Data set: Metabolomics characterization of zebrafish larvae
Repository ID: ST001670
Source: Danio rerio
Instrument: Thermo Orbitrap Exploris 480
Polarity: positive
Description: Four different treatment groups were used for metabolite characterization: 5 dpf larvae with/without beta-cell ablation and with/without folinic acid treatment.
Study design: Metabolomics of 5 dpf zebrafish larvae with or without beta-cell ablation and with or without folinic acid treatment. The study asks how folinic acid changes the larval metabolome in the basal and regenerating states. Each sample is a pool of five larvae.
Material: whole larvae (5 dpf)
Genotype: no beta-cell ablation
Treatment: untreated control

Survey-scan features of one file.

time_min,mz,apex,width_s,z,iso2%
2.40,292.227,8.8e4,7,-,-
2.40,163.112,8.8e4,11,-,-
2.40,656.338,8.5e4,4,-,-
2.40,618.459,8.4e4,7,-,-
2.40,360.201,8.1e4,7,-,-
2.40,221.074,8.0e4,3,-,-
2.40,376.234,7.9e4,6,-,-
2.40,271.202,7.5e4,3,-,-
2.40,558.421,7.1e4,5,-,-
2.40,414.322,6.7e4,9,-,-
2.41,243.159,1.9e5,7,-,-
2.41,260.149,1.8e5,7,-,-
2.41,409.133,1.7e5,5,-,-
2.41,308.153,1.4e5,6,-,-
2.41,366.194,9.7e4,5,-,-
2.41,299.103,7.5e4,3,-,-
2.43,278.142,3.3e5,5,-,-
2.43,356.073,2.0e5,5,-,-
2.43,260.186,1.6e5,7,-,-
2.43,216.159,1.5e5,6,-,-
2.43,500.379,1.4e5,5,-,-
2.43,244.154,1.3e5,11,-,-
2.43,95.086,8.2e4,6,-,-
2.43,240.159,7.4e4,4,-,-
2.43,623.446,7.1e4,4,-,-
2.43,202.107,7.1e4,5,-,-
2.44,272.149,4.8e5,9,-,-
2.44,316.212,4.1e5,13,-,-
2.44,292.158,4.0e5,5,-,-
2.44,655.336,3.6e5,7,-,-
2.44,832.512,3.3e5,6,1,-
2.44,446.095,3.3e5,5,-,-
2.44,324.238,3.1e5,5,-,-
2.44,281.175,3.0e5,19,-,-
2.44,254.248,2.9e5,6,-,-
2.44,255.123,2.6e5,8,-,-
2.44,263.164,2.4e5,12,-,-
2.44,269.211,2.2e5,16,-,-
2.44,528.411,2.2e5,7,-,-
2.44,322.295,1.9e5,5,-,-
2.44,288.181,1.9e5,7,-,-
2.44,484.384,1.8e5,7,-,-
2.44,274.201,1.8e5,13,-,-
2.44,318.191,1.7e5,13,-,-
2.44,290.196,1.6e5,10,-,-
2.44,572.437,1.4e5,6,-,-
2.44,149.060,1.3e5,4,-,-
2.44,790.559,1.3e5,10,-,-
2.44,616.463,1.3e5,6,-,-
2.44,183.138,1.3e5,11,-,-
2.44,242.175,1.2e5,9,-,-
2.44,73.830,1.2e5,6,-,-
2.44,197.117,1.2e5,20,-,-
2.44,285.170,1.2e5,16,-,-
2.44,335.295,1.1e5,8,-,-
2.44,227.201,1.1e5,7,-,-
2.44,310.168,1.0e5,10,-,-
2.44,319.193,9.8e4,6,-,-
2.44,428.231,9.7e4,6,-,-
2.44,682.363,9.3e4,5,-,-
2.44,329.232,8.8e4,6,-,-
2.44,78.722,8.3e4,6,-,-
2.44,195.102,7.9e4,15,-,-
2.44,205.122,7.8e4,16,-,-
2.44,806.496,7.7e4,3,-,-
2.44,634.416,7.7e4,3,-,-
2.44,320.189,7.6e4,5,-,-
2.44,220.097,7.5e4,4,-,-
2.44,575.503,7.3e4,7,-,-
2.46,198.149,1.1e5,5,-,-
2.46,169.122,9.1e4,11,-,-
2.46,231.123,8.3e4,4,-,-
2.46,523.371,8.3e4,11,-,-
2.47,840.568,5.4e5,8,1,-
2.47,359.236,4.6e5,7,1,-
2.47,313.085,3.0e5,5,-,-
2.47,442.338,2.9e5,5,-,-
2.47,782.496,2.8e5,6,1,-
2.47,620.368,2.4e5,5,-,-
2.47,293.150,2.0e5,5,-,-
2.47,213.112,1.8e5,9,-,-
2.47,202.144,1.8e5,5,-,-
2.47,317.113,1.7e5,3,-,-
2.47,790.672,1.6e5,15,-,-
2.47,267.172,1.3e5,5,-,-
2.47,464.283,1.3e5,3,-,-
2.47,885.599,1.2e5,7,-,-
2.47,344.134,1.1e5,5,-,-
2.47,789.347,1.1e5,3,-,-
2.47,190.032,9.5e4,3,-,-
2.47,830.495,9.0e4,7,-,-
2.47,170.118,8.8e4,5,-,-
2.47,346.187,8.7e4,17,-,-
2.47,234.134,7.8e4,4,-,-
2.47,116.071,6.9e4,5,-,-
2.48,451.314,4.9e5,7,2,-
2.48,791.674,2.4e5,16,-,-
2.48,517.331,2.3e5,5,1,-
2.48,208.170,1.9e5,6,-,-
2.48,163.133,1.9e5,9,-,-
2.48,272.222,1.7e5,8,-,-
2.48,229.143,1.5e5,20,-,-
2.48,131.904,1.3e5,22,-,-
2.48,180.102,1.2e5,9,-,-
2.48,706.511,1.2e5,10,-,-
2.48,346.223,1.2e5,18,-,-
2.48,540.259,1.0e5,5,-,-
2.48,155.154,9.3e4,20,-,-
2.48,213.149,8.9e4,23,-,-
2.49,473.327,4.7e5,7,2,-
2.49,290.160,4.2e5,6,-,-
2.49,77.039,3.4e5,5,-,-
2.49,336.311,2.3e5,9,-,-
2.49,264.196,1.3e5,7,-,-
2.49,319.284,1.3e5,7,-,-
2.49,479.345,1.2e5,16,-,-
2.49,278.160,1.1e5,7,-,-
2.49,340.233,1.0e5,6,-,-
2.50,303.073,3.3e5,5,-,-
2.50,367.269,2.6e5,5,-,-
2.50,884.595,2.5e5,7,-,-
2.50,223.133,2.0e5,13,-,-
2.50,336.202,1.7e5,7,-,-
2.50,193.101,1.7e5,5,-,-
2.50,424.364,1.7e5,9,-,-
2.50,304.081,1.7e5,4,-,-
2.50,792.518,1.5e5,7,1,-
2.50,283.154,1.5e5,18,-,-
2.50,97.065,1.5e5,14,-,-
2.50,734.541,1.3e5,7,-,-
2.50,380.337,1.1e5,9,-,-
2.50,177.127,1.1e5,8,-,-
2.50,115.075,9.3e4,11,-,-
2.50,401.980,9.3e4,6,-,-
2.50,335.045,9.0e4,3,-,-
2.50,226.144,8.9e4,5,-,-
2.50,835.606,8.8e4,5,-,-
2.50,276.144,6.6e4,3,-,-
2.51,898.544,4.4e5,6,1,-
2.51,495.340,4.0e5,8,2,-
2.51,274.111,2.4e5,7,-,-
2.51,249.170,2.0e5,6,-,-
2.51,368.001,1.4e5,5,-,-
2.51,89.835,1.4e5,7,-,-
2.51,319.068,1.2e5,4,-,-
2.51,152.040,1.0e5,4,-,-
2.51,201.015,1.0e5,3,-,-
2.51,647.503,9.5e4,6,-,-
2.51,832.585,9.1e4,4,-,-
2.51,357.221,8.5e4,8,-,-
2.51,231.159,8.1e4,5,-,-
2.51,362.254,7.1e4,5,-,-
2.51,519.051,6.6e4,5,-,-
2.52,153.038,5.2e5,7,-,-
2.52,151.033,4.4e5,6,-,-
2.52,366.003,3.9e5,7,-,-
2.52,198.185,2.5e5,5,-,-
2.52,153.063,2.4e5,6,-,-
2.52,343.259,2.0e5,5,-,-
2.52,168.035,1.6e5,5,-,-
2.52,621.488,1.5e5,7,1,-
2.52,181.159,1.5e5,6,-,-
2.52,331.129,1.5e5,5,-,-
2.52,185.038,1.3e5,5,-,-
2.52,109.101,1.2e5,7,-,-
2.52,207.159,9.4e4,6,-,-
2.52,163.148,8.7e4,4,-,-
2.53,271.101,3.7e5,4,-,-
2.53,455.051,3.6e5,5,-,-
2.53,517.354,2.5e5,7,2,-
2.53,468.390,2.5e5,7,-,-
2.53,169.086,2.2e5,8,-,-
2.53,512.416,2.2e5,8,-,-
2.53,290.142,1.9e5,12,-,-
2.53,241.144,1.9e5,24,-,-
2.53,789.668,1.7e5,16,-,-
2.53,251.139,1.6e5,5,-,-
2.53,301.164,1.4e5,8,-,-
2.53,324.993,1.4e5,3,-,-
2.53,598.621,1.2e5,13,-,-
2.53,816.648,1.1e5,5,-,-
2.53,482.405,1.0e5,9,-,-
2.53,245.138,9.4e4,8,-,-
2.53,403.977,8.8e4,5,-,-
2.53,780.517,8.6e4,6,-,-
2.53,872.531,8.2e4,9,-,-
2.53,276.126,7.4e4,7,-,-
2.55,806.570,6.4e5,5,1,-
2.55,857.517,5.1e5,6,1,-
2.55,371.004,2.5e5,12,-,-
2.55,183.101,2.1e5,9,-,-
2.55,599.625,1.9e5,9,-,-
2.55,556.442,1.8e5,7,-,-
2.55,155.106,1.6e5,11,-,-
2.55,539.367,1.3e5,9,2,-
2.55,644.495,1.3e5,5,-,-
2.55,600.469,1.3e5,8,1,-
2.55,526.432,1.1e5,7,-,-
2.55,606.348,1.0e5,4,-,-
2.55,256.227,1.0e5,5,-,-
